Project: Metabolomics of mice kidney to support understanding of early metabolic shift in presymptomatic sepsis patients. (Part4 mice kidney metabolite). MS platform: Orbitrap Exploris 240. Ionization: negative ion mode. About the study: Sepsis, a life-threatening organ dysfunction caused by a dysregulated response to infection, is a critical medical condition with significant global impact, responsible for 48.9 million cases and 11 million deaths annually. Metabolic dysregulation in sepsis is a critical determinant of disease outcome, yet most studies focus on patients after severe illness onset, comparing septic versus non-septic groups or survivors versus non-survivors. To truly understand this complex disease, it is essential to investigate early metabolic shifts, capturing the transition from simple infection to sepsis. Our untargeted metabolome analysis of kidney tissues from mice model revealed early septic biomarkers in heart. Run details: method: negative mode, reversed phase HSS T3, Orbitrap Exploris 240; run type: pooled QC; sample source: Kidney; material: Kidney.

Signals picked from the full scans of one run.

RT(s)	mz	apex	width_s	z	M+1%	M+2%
603	564.331	2.5e5	5	1	34	-
603	219.951	1.1e5	20	-	-	-
603	299.096	1.0e5	3	-	-	-
603	318.070	9.0e4	4	-	-	-
603	341.076	1.9e5	4	1	27	-
603	223.901	1.1e5	13	-	-	-
603	500.279	1.0e5	3	-	-	-
604	390.098	6.5e4	3	-	-	-
613	219.951	8.6e4	3	-	-	-
613	381.232	2.5e5	5	1	19	-
617	223.901	9.5e4	6	-	-	-
623	223.901	1.1e5	13	-	-	-
626	425.258	1.5e5	5	1	28	-
630	426.829	5.2e4	50	-	-	-
633	219.951	1.2e5	36	-	-	-
634	223.902	1.2e5	11	-	-	-
634	469.284	8.9e4	4	-	-	-
638	426.103	5.2e4	7	-	-	-
641	513.310	5.5e4	4	-	-	-
644	223.901	1.1e5	11	-	-	-
646	212.921	5.6e4	32	-	-	-
646	321.210	5.6e4	5	-	-	-
650	119.908	2.9e5	3	-	-	-
651	219.951	9.2e4	7	-	-	-
652	115.921	4.0e5	133	-	-	-
652	99.926	3.8e5	144	-	-	-
652	259.872	1.2e5	8	-	-	-
652	199.851	1.2e5	3	-	-	-
652	201.859	1.0e5	3	-	-	-
652	425.170	6.3e4	11	-	-	-
652	175.962	5.3e4	30	-	-	-
654	223.901	1.2e5	11	-	-	-
656	219.951	8.2e4	5	-	-	-
659	548.798	5.6e4	94	-	-	-
661	219.951	9.7e4	14	-	-	-
664	724.702	6.1e4	6	-	-	-
665	484.834	5.3e4	29	-	-	-
669	223.901	1.1e5	20	-	-	-
669	688.752	5.5e4	6	-	-	-
671	230.869	5.6e4	17	-	-	-
681	223.901	1.2e5	20	-	-	-
688	219.951	1.0e5	34	-	-	-
695	212.921	5.7e4	17	-	-	-
704	223.901	1.2e5	16	-	-	-
705	219.951	1.0e5	7	-	-	-
706	680.057	8.3e4	5	1	53	36
708	670.029	6.0e4	4	-	-	-
723	356.129	9.6e4	5	-	-	-
724	251.915	5.7e4	23	-	-	-
729	197.902	5.7e4	79	-	-	-
731	223.901	1.2e5	29	-	-	-
732	219.951	1.1e5	28	-	-	-
738	304.915	7.6e4	26	-	-	-
742	219.833	5.3e4	32	-	-	-
742	186.853	5.2e4	113	-	-	-
752	215.934	7.2e4	9	-	-	-
756	219.951	1.1e5	35	-	-	-
771	201.859	1.1e5	3	-	-	-
771	115.903	6.5e4	16	-	-	-
773	219.951	1.1e5	25	-	-	-
773	175.961	5.7e4	11	-	-	-
774	219.845	5.3e4	11	-	-	-
775	212.921	5.2e4	11	-	-	-
778	175.962	6.1e4	14	-	-	-
780	454.135	3.0e5	6	1	23	56
781	464.163	1.9e5	7	1	26	41
781	474.192	9.0e4	7	-	-	-
782	477.141	8.9e4	5	-	-	-
784	223.901	1.2e5	49	-	-	-
787	686.751	6.2e4	5	-	-	-
789	223.901	1.2e5	16	-	-	-
801	219.951	1.2e5	12	-	-	-
802	471.837	5.7e4	13	-	-	-
803	288.936	5.4e4	49	-	-	-
803	101.934	3.8e5	11	-	-	-
804	223.902	1.3e5	30	-	-	-
811	229.862	9.7e4	7	-	-	-
811	219.833	5.5e4	17	-	-	-
811	100.926	5.2e4	30	-	-	-
818	223.900	7.2e4	5	-	-	-
819	212.921	5.2e4	47	-	-	-
819	219.951	1.0e5	16	-	-	-
821	219.833	5.8e4	7	-	-	-
825	219.951	9.9e4	4	-	-	-
828	219.951	1.0e5	12	-	-	-
829	223.901	1.2e5	18	-	-	-
846	223.901	1.2e5	16	-	-	-
848	548.798	5.4e4	28	-	-	-
852	312.836	2.0e5	12	-	-	-
852	198.864	6.5e4	22	-	-	-
859	219.952	1.1e5	7	-	-	-
861	724.702	5.6e4	5	-	-	-
861	201.859	1.4e5	3	-	-	-
864	450.184	1.2e5	16	-	-	-
865	428.187	6.9e4	11	-	-	-
865	440.155	6.8e4	12	-	-	-
865	474.192	2.8e5	13	-	-	-
865	444.106	8.6e4	15	-	-	-
865	410.198	8.3e4	9	-	-	-
865	446.103	8.0e4	14	-	-	-
865	466.161	6.9e4	12	-	-	-
866	425.170	4.0e5	14	1	30	7
866	383.189	3.7e5	11	1	31	-
866	402.163	2.3e5	14	1	28	28
866	355.158	5.7e4	28	-	-	-
867	473.190	8.0e4	9	-	-	-
867	503.155	5.4e4	13	-	-	-
867	460.213	1.7e5	13	-	-	-
867	454.135	1.6e5	15	1	26	59
867	487.170	6.7e4	13	-	-	-
868	470.198	1.1e5	10	1	41	-
868	712.459	5.9e4	9	-	-	-
869	464.164	1.9e5	12	-	-	-
869	475.195	7.4e4	14	-	-	-
873	223.902	1.2e5	40	-	-	-
875	175.962	6.3e4	10	-	-	-
881	127.942	1.1e5	80	-	-	-
881	313.837	6.0e4	5	-	-	-
892	201.859	1.5e5	3	-	-	-
892	313.837	6.0e4	11	-	-	-
